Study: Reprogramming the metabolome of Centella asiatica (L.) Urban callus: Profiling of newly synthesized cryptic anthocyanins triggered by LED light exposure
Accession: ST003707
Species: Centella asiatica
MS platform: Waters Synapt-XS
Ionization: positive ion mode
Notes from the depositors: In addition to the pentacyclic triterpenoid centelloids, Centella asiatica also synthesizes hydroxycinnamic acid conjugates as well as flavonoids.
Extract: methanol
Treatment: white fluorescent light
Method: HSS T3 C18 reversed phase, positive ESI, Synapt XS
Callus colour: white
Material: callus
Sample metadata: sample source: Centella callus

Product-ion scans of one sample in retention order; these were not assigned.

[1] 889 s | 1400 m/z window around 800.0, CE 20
m/z = 124.088, y = 34
m/z = 124.097, y = 100

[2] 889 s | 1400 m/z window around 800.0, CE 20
m/z = 124.098, y = 100

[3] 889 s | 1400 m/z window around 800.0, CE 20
m/z = 124.099, y = 100

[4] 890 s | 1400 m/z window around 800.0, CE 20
m/z = 124.099, y = 100

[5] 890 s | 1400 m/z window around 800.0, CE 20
m/z = 124.095, y = 100
m/z = 124.106, y = 42

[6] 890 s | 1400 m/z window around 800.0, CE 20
m/z = 124.098, y = 100

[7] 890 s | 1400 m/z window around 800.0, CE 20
m/z = 124.097, y = 100
m/z = 124.101, y = 87

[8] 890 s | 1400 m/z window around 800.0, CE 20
m/z = 124.098, y = 100

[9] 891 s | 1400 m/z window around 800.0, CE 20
m/z = 124.097, y = 100

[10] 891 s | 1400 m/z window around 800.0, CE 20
m/z = 124.095, y = 100

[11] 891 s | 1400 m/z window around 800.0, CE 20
m/z = 124.097, y = 100

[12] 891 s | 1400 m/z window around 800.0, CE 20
m/z = 124.088, y = 50
m/z = 124.097, y = 100
